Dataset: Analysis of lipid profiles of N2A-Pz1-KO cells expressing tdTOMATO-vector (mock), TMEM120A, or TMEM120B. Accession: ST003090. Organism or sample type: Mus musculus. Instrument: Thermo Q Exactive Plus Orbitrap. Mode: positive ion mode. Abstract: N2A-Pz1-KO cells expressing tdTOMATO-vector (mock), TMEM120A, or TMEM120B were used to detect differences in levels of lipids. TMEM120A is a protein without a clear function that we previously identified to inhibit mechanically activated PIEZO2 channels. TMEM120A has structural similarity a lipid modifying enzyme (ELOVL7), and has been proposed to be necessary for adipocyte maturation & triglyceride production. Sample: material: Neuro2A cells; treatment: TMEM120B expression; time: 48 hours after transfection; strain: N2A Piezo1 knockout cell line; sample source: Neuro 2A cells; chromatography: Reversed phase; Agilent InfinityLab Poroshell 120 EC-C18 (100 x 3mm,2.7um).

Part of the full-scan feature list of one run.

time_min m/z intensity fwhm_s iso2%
10.62 337.2818 1.9e5 11 -
10.63 510.4353 4.0e5 11 -
10.63 349.2368 8.0e4 12 -
10.63 659.9822 1.9e5 11 -
10.63 381.2994 1.2e5 19 -
10.64 724.4454 1.0e5 9 -
10.64 738.4609 8.9e4 11 -
10.65 558.3545 2.7e5 14 -
10.66 678.4694 3.3e5 18 -
10.66 659.4805 2.5e5 9 -
10.66 532.3279 8.7e4 15 -
10.67 700.5558 1.6e5 11 -
10.68 654.3676 1.1e5 13 -
10.69 637.4675 2.5e5 11 -
10.69 314.3047 2.1e5 12 -
10.70 321.2784 1.1e5 12 -
10.72 303.2889 2.2e5 12 -
10.72 320.3154 1.5e5 12 -
10.72 325.2706 1.3e5 11 -
10.73 576.4015 4.0e5 21 -
10.73 398.3259 2.5e5 20 -
10.73 538.3859 2.3e5 12 -
10.73 401.3408 2.0e5 16 -
10.73 598.3834 9.1e4 6 -
10.74 615.4544 2.6e5 10 -
10.74 403.2812 2.4e5 18 -
10.74 358.3097 2.3e5 10 -
10.74 590.4407 1.1e5 10 -
10.74 309.2785 8.7e4 13 -
10.75 386.3252 6.2e5 10 -
10.75 466.4096 3.5e5 11 -
10.75 606.4096 1.8e5 9 -
10.76 584.4278 8.0e5 11 6
10.76 364.3431 3.4e5 11 -
10.76 456.4041 9.3e4 13 -
10.76 381.3697 5.3e5 11 -
10.76 307.2263 1.6e5 11 -
10.76 615.9561 1.5e5 11 -
10.76 710.4960 1.2e5 19 -
10.76 411.2523 9.4e4 12 -
10.77 331.2237 3.5e5 10 -
10.77 526.4459 1.2e5 9 -
10.77 648.4226 8.6e4 9 -
10.77 346.3318 8.4e4 23 -
10.78 308.2339 1.9e5 11 -
10.78 387.3285 1.3e5 9 -
10.78 347.2187 1.2e5 10 -
10.78 395.2552 9.2e4 11 -
10.79 339.2888 6.9e5 13 -
10.79 568.4928 4.7e5 10 -
10.79 582.5084 3.2e5 10 9
10.79 593.4413 3.0e5 11 -
10.79 402.3572 2.2e5 10 -
10.79 662.4017 1.2e5 11 -
10.79 467.4131 1.1e5 10 -
10.79 405.2778 9.8e4 9 -
10.79 400.3223 9.2e4 10 -
10.81 492.4615 3.3e5 10 -
10.81 457.3297 2.8e5 12 -
10.81 504.4423 2.1e5 8 -
10.81 656.5297 1.7e5 11 -
10.81 440.3226 1.6e5 11 -
10.81 399.3260 9.4e4 9 -
10.82 478.4459 6.9e5 9 7
10.82 449.3616 2.5e5 10 -
10.82 462.3953 1.3e5 10 -
10.82 452.3738 9.7e4 12 -
10.83 434.3639 2.5e5 10 -
10.83 417.3356 2.0e5 12 -
10.83 464.4303 1.5e5 7 -
10.83 309.2894 1.2e5 12 -
10.83 518.4575 9.3e4 8 -
10.83 439.3194 6.1e5 11 -
10.83 466.3287 3.6e5 11 -
10.83 429.2970 2.6e5 12 -
10.83 438.3230 1.8e5 10 -
10.84 422.3832 4.2e5 12 -
10.84 556.3366 3.1e5 22 -
10.84 360.3465 1.1e5 9 -
10.84 450.4147 9.2e4 10 -
10.84 503.3700 8.2e4 10 -
10.85 490.3261 2.9e5 14 -
10.85 704.4842 1.5e5 16 -
10.86 360.2738 8.0e4 23 -
10.87 682.5006 5.8e5 11 9
10.87 571.4282 2.5e5 11 -
10.87 612.5036 2.0e5 12 -
10.87 557.3400 1.0e5 21 -
10.87 383.3302 9.8e4 22 -
10.87 578.3185 9.3e4 13 -
10.90 798.6417 2.1e5 7 14
10.90 448.3624 1.9e5 11 -
10.90 418.3709 1.0e5 10 -
10.90 308.2942 8.1e4 15 -
10.91 549.4153 2.2e5 10 -
10.91 771.6445 1.6e5 9 -
10.91 536.4067 1.2e5 13 -
10.91 425.2849 9.0e4 10 -
10.92 445.3993 2.5e5 10 -
10.92 793.6265 2.2e5 8 13
